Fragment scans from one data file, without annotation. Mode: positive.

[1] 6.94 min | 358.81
267.118:4
269.081:11
270.069:3
271.025:6
284.893:28
285.947:20
286.995:100
288.025:16
289.096:7
339.251:4
340.406:6
341.077:26
342.136:5
342.955:4

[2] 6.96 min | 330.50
167.081:19
197.063:14
211.050:11
217.009:11
257.044:10
271.153:14
283.165:28
284.155:14
285.091:12
288.843:25
300.839:100
301.986:20
310.182:36
311.188:68
312.211:41
313.219:23
314.232:12
317.069:11
319.058:12
320.170:10
322.348:13
323.246:11

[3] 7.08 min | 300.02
136.029:3
281.034:100
282.068:26
283.040:10
284.022:3

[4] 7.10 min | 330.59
152.121:13
167.036:23
211.025:18
217.118:17
257.043:12
270.884:38
283.060:33
284.138:13
285.042:19
286.088:13
287.134:13
288.786:36
300.255:19
300.904:100
302.055:17
303.116:15
310.225:15
311.111:48
312.226:54
313.202:43
314.271:27
319.875:16

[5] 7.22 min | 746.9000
382.293:5
384.275:8
398.240:4
498.187:4
546.157:11
546.952:5
547.775:10
548.532:7
555.106:100
556.065:17
581.081:7
582.134:13
659.558:8
660.597:4
661.567:7
662.547:3
689.526:3
726.435:9
727.467:13
728.373:15
729.300:18
730.694:4

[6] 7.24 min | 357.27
267.083:12
269.062:8
284.902:100
285.970:27
286.899:18
288.005:3
338.976:6

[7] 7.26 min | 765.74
516.853:27
534.447:73
535.427:21
542.519:16
564.764:12
566.036:25
567.303:18
574.003:24
673.354:26
733.620:64
734.400:75
735.169:86
736.277:20
742.734:45
743.632:81
744.523:16
745.317:30
746.363:44
747.375:100
748.290:53
749.405:17
763.489:11

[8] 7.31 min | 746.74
382.248:6
384.229:11
496.258:4
520.411:4
546.093:14
546.962:5
547.974:15
555.075:100
556.065:17
581.170:7
582.138:15
583.188:4
631.713:5
659.470:10
661.512:8
675.565:5
726.549:7
727.337:14
728.317:21
728.966:9
729.582:10
730.494:6

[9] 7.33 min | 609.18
283.293:12
295.202:14
323.322:36
339.242:14
340.352:29
341.012:35
386.916:13
426.454:13
464.384:13
517.157:22
521.422:13
548.957:11
551.267:14
579.694:100
580.688:25
581.794:13
589.306:45
590.424:26
591.364:38
592.363:40
593.356:14
598.045:18

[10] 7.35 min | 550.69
295.244:50
312.848:100
323.350:13
340.914:13
368.429:10
495.355:11
499.480:12
521.625:49
522.540:14
526.847:16
527.460:17
528.419:12
529.439:13
530.285:28
531.458:39
532.415:29
533.418:30
534.518:27
535.807:12
536.911:28
539.680:21
540.991:67

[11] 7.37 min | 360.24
162.078:15
180.186:21
269.050:7
270.046:13
271.122:9
285.184:7
286.028:24
286.965:50
287.945:76
288.891:27
313.058:8
315.111:6
327.005:6
340.417:17
341.093:100
342.138:53
343.061:25
344.054:9
344.873:10
345.991:6
350.035:8
358.692:8

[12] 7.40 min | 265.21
69.938:5
134.076:7
166.155:3
175.099:4
177.120:4
205.004:100
205.994:7
219.033:7
221.002:9
222.216:5
222.843:12
227.999:3
234.101:3
235.089:4
237.100:3
245.152:6
246.107:12
247.051:11
248.115:6
249.195:4

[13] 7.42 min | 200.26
86.032:9
111.105:3
115.043:4
133.096:4
142.148:6
154.074:3
155.051:22
156.072:3
170.141:34
171.111:8
172.045:4
173.096:5
176.994:5
180.069:3
181.062:9
182.083:10
183.038:10
184.134:3
191.109:100
192.145:4

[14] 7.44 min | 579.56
295.229:24
312.980:34
321.231:30
323.315:93
324.284:16
339.406:34
340.316:17
340.935:100
341.902:16
368.315:22
463.323:16
521.323:25
525.270:32
549.836:16
550.457:57
551.148:62
559.441:33
560.347:39
561.292:40
562.365:39
563.429:18
565.466:17

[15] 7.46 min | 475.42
355.204:17
356.161:3
385.310:26
413.227:4
415.094:100
416.137:10
418.015:4
428.361:3
429.364:3
445.086:5
455.223:9
456.087:17
457.278:11
458.359:4
464.291:5
465.035:7

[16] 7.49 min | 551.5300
295.303:54
312.919:100
313.978:12
323.300:12
341.058:12
463.340:10
495.221:18
519.545:13
521.695:66
522.771:17
527.273:21
529.346:18
531.259:40
532.284:31
533.280:29
534.322:38
535.244:23
537.299:36
540.014:25
540.864:47
541.566:32
542.709:13

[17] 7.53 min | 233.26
59.035:100
71.979:11
99.073:7
101.099:7
114.987:43
157.104:8
159.121:8
165.909:10
173.075:19
174.990:83
176.081:6
189.036:16
190.021:6
191.019:6
196.074:6
203.098:26
203.887:9
206.814:23
213.107:14
214.125:68
215.095:29
216.064:19

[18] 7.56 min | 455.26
209.160:4
312.976:4
383.036:12
384.034:3
399.830:6
400.837:28
401.814:3
409.360:3
411.371:5
418.510:5
427.120:100
428.118:37
429.117:23
435.285:28
436.215:14
437.183:16
438.179:17
439.283:3
442.711:3
444.122:6
444.944:5
446.971:6

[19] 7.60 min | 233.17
59.021:100
72.081:7
85.943:11
98.989:7
101.069:8
115.057:40
119.961:8
156.979:7
159.136:7
172.952:24
174.971:85
176.013:6
188.080:9
189.044:18
190.056:6
203.126:27
203.861:11
206.935:13
213.202:14
214.117:65
215.095:34
216.146:19

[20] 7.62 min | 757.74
516.761:12
518.471:37
519.438:15
520.438:38
534.375:16
555.999:28
556.963:13
566.086:39
567.025:13
573.984:18
725.850:14
726.743:100
727.636:77
729.029:12
734.543:14
735.687:75
736.504:43
737.144:58
738.332:38
739.661:86
740.653:56
741.638:30

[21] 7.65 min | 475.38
263.250:3
307.203:4
355.117:18
385.294:22
413.181:6
415.074:100
417.669:7
418.417:4
427.281:5
428.272:4
429.401:5
445.149:5
446.936:3
455.252:18
456.116:24
457.245:13
458.172:6
459.201:4
464.264:4
464.991:10
465.855:3
467.324:5

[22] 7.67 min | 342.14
295.268:23
296.275:5
306.178:6
312.198:9
312.964:28
313.975:7
322.247:4
324.212:100
325.121:45
326.089:18
327.041:10
328.091:3
331.396:4

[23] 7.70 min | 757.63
516.961:29
518.455:47
519.467:18
520.489:47
521.359:18
534.390:20
556.200:37
565.769:37
566.701:30
574.080:30
726.474:90
727.268:100
728.092:60
734.583:24
735.507:60
736.262:80
736.997:64
737.635:52
738.651:41
739.710:95
740.630:86
741.507:28

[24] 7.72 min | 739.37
368.280:10
540.742:14
546.214:23
547.168:9
548.069:58
549.160:8
555.079:100
556.069:17
559.286:8
574.067:15
575.232:11
645.528:16
675.473:8
717.191:8
718.344:10
719.370:17
720.460:22
721.380:35
722.335:25
723.478:9
736.619:32
737.662:16

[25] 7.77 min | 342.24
295.212:24
296.313:4
306.207:7
313.061:24
314.034:6
322.230:5
324.197:100
325.139:43
326.063:19
326.984:8
328.096:4

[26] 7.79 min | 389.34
155.067:100
156.098:7
173.061:15
217.123:10
226.172:5
295.229:11
297.235:7
313.005:14
314.104:6
315.055:8
316.837:11
327.056:5
329.237:8
331.213:12
345.267:31
346.233:5
358.381:7
369.265:20
370.216:20
371.193:28
372.190:14
373.200:8

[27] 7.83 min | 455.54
209.263:5
313.026:3
382.360:3
383.017:10
398.313:7
400.752:23
401.888:6
409.206:5
411.339:5
418.655:9
427.083:100
428.081:36
429.104:23
435.388:32
436.499:19
437.338:9
438.151:17
439.250:6
444.958:4
445.870:5
446.925:7

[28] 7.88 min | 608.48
283.252:13
312.937:16
323.277:42
339.284:17
340.676:46
368.305:16
397.339:11
463.430:15
492.402:14
517.179:14
521.195:12
551.289:17
561.232:11
579.660:100
580.566:37
581.632:11
588.298:43
589.347:49
590.576:42
591.457:31
592.373:22
597.644:11

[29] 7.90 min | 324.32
145.077:3
180.092:5
204.011:5
263.028:4
264.044:3
277.077:6
279.109:6
280.143:3
288.112:12
289.088:4
295.096:4
304.115:9
306.185:100
307.217:24
308.342:6
314.278:3
316.267:5
317.189:4

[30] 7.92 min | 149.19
93.043:7
102.051:7
104.070:20
104.927:4
107.142:11
117.084:4
118.117:3
118.997:13
120.053:8
121.043:25
122.057:6
129.027:21
130.078:54
131.069:100
132.036:15
133.089:72
138.167:5
138.889:4
146.942:4

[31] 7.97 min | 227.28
70.007:41
86.033:17
129.047:8
168.941:7
171.081:10
181.163:9
182.157:86
183.083:22
190.936:9
194.129:8
197.228:17
199.192:36
200.107:14
201.044:7
202.989:8
207.155:14
208.254:25
209.072:100
210.095:38
211.075:34
212.091:10
219.073:9

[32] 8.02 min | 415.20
295.229:4
301.175:5
312.972:4
323.279:100
324.271:20
325.193:4
327.136:5
339.680:11
340.869:91
341.940:17
342.930:4
344.729:14
345.861:4
355.047:13
369.268:5
380.088:7
395.316:7
396.379:10
397.260:10
398.257:5
400.986:4
404.973:5

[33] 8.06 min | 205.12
86.121:4
144.830:29
161.067:4
162.896:7
174.190:11
175.180:6
177.044:4
182.128:4
185.082:8
186.111:19
187.044:14
188.007:100
189.079:13

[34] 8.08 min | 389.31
155.045:100
156.063:9
173.060:15
217.101:13
295.269:15
299.281:9
313.003:16
314.116:10
314.985:11
316.934:11
328.699:9
329.331:10
331.079:12
345.188:33
346.246:9
358.271:8
359.308:10
369.275:20
370.283:18
371.247:27
372.237:13
373.237:11

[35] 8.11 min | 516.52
361.189:15
398.197:17
427.246:34
444.510:21
457.171:49
460.285:23
467.282:31
468.097:19
471.333:28
472.428:16
489.255:100
490.333:29
493.671:30
494.701:17
496.563:46
497.468:41
498.398:47
499.355:45
500.431:49
503.580:57
507.682:25
508.298:18

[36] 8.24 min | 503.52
298.847:4
383.216:23
384.131:5
411.210:5
413.386:29
414.362:5
441.173:18
443.106:100
444.142:11
445.140:5
459.192:6
473.022:6
474.506:5
482.688:5
483.316:7
484.295:11
485.263:11
486.238:11
487.147:8
489.328:6
490.308:5
492.557:7

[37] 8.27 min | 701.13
443.284:11
475.331:10
543.449:9
609.396:9
639.542:9
655.479:9
665.294:9
669.337:8
670.563:9
671.571:7
678.056:11
679.018:8
680.000:8
680.804:25
681.501:32
682.387:42
683.369:44
684.443:39
685.415:9
689.499:8
690.549:10
698.827:100

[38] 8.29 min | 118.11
59.030:100
60.043:5
70.016:5
72.042:74
73.002:8
84.893:5
89.032:6
98.962:62
100.024:5
100.910:7
101.924:4

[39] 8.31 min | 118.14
59.010:100
59.918:6
71.980:62
72.979:6
89.115:4
98.932:59
99.992:4
100.936:9
102.007:3

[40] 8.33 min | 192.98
115.044:7
130.962:8
146.061:12
147.057:12
148.157:7
149.163:8
152.068:17
154.941:25
160.887:48
161.809:9
162.975:9
164.078:10
165.052:9
167.144:6
170.030:7
172.171:16
173.124:38
174.170:25
175.028:100
176.008:8
182.111:78
184.171:7

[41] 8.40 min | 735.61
541.510:27
546.413:24
613.651:24
675.464:26
676.536:23
677.644:22
679.550:23
691.523:43
697.157:32
698.276:22
699.254:29
705.092:29
711.510:23
713.721:28
714.728:34
715.493:86
716.443:100
717.537:72
718.470:62
719.301:49
724.308:28
733.689:23

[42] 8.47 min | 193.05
115.090:8
130.991:9
135.056:8
146.152:15
147.136:13
149.109:13
152.100:19
154.942:28
161.026:60
163.119:11
164.136:14
165.080:11
166.053:7
167.047:11
169.897:7
173.121:49
174.077:21
174.998:91
180.808:7
182.137:100
183.195:13
184.176:10

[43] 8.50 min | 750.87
504.453:51
505.386:14
520.536:19
534.435:22
552.069:16
558.614:22
566.132:15
713.438:24
715.416:14
719.671:64
720.676:70
721.673:18
727.574:19
728.670:83
729.674:73
730.629:55
731.548:46
732.698:100
733.654:46
734.585:35
739.455:16
748.553:15

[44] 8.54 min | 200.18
86.087:9
115.094:5
142.113:4
155.096:25
170.094:38
171.033:9
173.066:5
177.191:3
181.060:10
182.090:10
183.031:10
191.077:100
192.237:5

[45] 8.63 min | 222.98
133.055:86
155.073:12
175.061:27
176.068:12
177.067:100
178.151:19
181.110:11
193.169:37
194.144:25
195.114:25
201.119:47
202.209:19
203.055:36
204.046:52
205.034:53
206.036:46
207.042:40
208.058:13
208.988:53
209.924:12
210.975:20
212.246:14

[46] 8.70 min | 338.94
159.017:16
259.236:18
277.058:14
278.696:25
293.175:13
294.354:7
303.269:8
307.310:9
308.247:7
309.247:14
310.280:11
311.144:12
315.160:9
315.962:7
319.179:54
320.221:23
321.182:47
322.246:24
323.098:38
324.019:17
325.019:100
327.922:10

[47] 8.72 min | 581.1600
295.265:26
312.882:30
323.309:100
324.284:22
340.348:18
341.004:87
342.091:18
347.209:16
463.268:17
521.323:28
525.340:38
550.643:78
551.624:20
559.316:12
560.353:13
561.307:27
562.366:25
563.509:35
564.413:14
565.388:11
566.600:14
570.054:17

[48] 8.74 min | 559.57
437.090:14
469.305:41
470.291:14
499.254:82
500.240:19
501.291:19
514.462:16
516.294:13
532.620:21
536.424:100
537.278:55
538.193:21
539.453:29
540.633:92
541.440:69
542.248:46
543.146:35
545.949:54
546.899:74
548.360:100
548.983:30
549.733:30

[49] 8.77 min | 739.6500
384.267:11
455.344:15
482.296:14
540.951:20
545.722:12
546.337:18
547.129:18
548.027:80
548.907:11
554.811:100
555.518:82
559.335:25
574.071:14
645.496:12
680.069:19
718.496:13
719.469:32
720.449:43
721.363:44
722.261:41
723.470:18
737.527:95

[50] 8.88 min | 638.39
463.343:3
516.966:5
546.244:5
549.875:6
574.320:5
577.179:12
579.372:6
581.266:100
582.238:30
583.353:8
608.665:17
609.520:5
617.306:3
618.359:9
619.258:12
620.474:23
621.516:8
622.578:5

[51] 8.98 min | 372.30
353.316:4
355.074:100
356.120:32
357.100:18

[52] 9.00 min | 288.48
231.140:3
243.106:3
248.878:6
269.166:12
271.050:100
271.997:19

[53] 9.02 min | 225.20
70.062:18
178.061:9
181.056:9
182.170:46
189.045:8
193.122:6
194.217:11
195.044:11
197.189:19
198.187:11
199.113:19
202.095:8
202.895:6
205.141:24
206.172:27
207.086:45
209.054:100
210.109:30
210.974:55
211.958:9
214.229:8
215.177:9

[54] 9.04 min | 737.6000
545.891:12
546.733:20
548.086:45
555.014:100
556.272:10
559.478:20
573.765:27
574.706:23
645.436:14
660.718:10
675.432:14
713.763:14
714.918:12
715.763:11
716.818:18
717.571:46
718.571:37
719.485:37
720.565:52
721.651:32
726.613:10
735.558:40

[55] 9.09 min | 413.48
312.969:5
321.267:21
323.293:95
324.293:20
325.249:6
338.278:4
339.080:10
339.800:4
340.817:100
341.975:15
342.987:3
344.792:8
369.146:7
381.388:4
383.269:5
393.205:8
394.313:9
395.296:8
396.357:10
397.318:6
399.920:3
401.011:4

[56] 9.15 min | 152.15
89.089:6
95.127:11
96.995:5
104.077:14
109.015:11
110.102:6
111.040:3
122.116:5
123.087:6
124.030:6
125.104:8
131.921:6
133.024:79
134.164:20
135.030:100
135.950:26
136.900:4
138.988:4
143.113:6
143.931:5
145.005:4

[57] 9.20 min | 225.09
69.993:22
171.072:7
177.057:8
179.145:7
181.119:8
182.126:28
194.195:9
195.170:13
196.117:7
197.115:18
198.099:9
199.138:11
203.222:7
205.136:23
206.223:30
207.061:53
208.238:34
209.037:100
210.087:21
210.999:55
214.012:8
214.952:12

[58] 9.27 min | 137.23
81.024:8
92.996:14
95.060:10
107.087:14
108.036:6
109.133:17
110.140:9
111.009:9
116.018:3
116.971:4
119.029:100
119.979:42
121.056:25

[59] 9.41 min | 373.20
353.356:4
355.088:100
356.086:36
357.087:24
358.100:3

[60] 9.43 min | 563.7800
432.336:50
433.255:19
503.219:19
519.513:23
532.485:24
536.381:41
537.114:38
540.951:20
541.554:91
542.297:27
543.311:56
544.405:63
545.336:100
546.252:92
547.131:99
548.228:20
550.241:24
551.444:78
552.144:19
552.754:45
553.984:18
555.095:23

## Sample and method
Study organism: Data from multiple bacteria
MS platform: LTQ FT
Preparation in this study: Direct infusion of bacterial extracts or nanoDESI-MS/MS sampling from agar cultures on LTQ FT instrument.
Run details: method: direct infusion of extract, LTQ FT
Data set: Molecular networking as a dereplication strategy -Figure 4
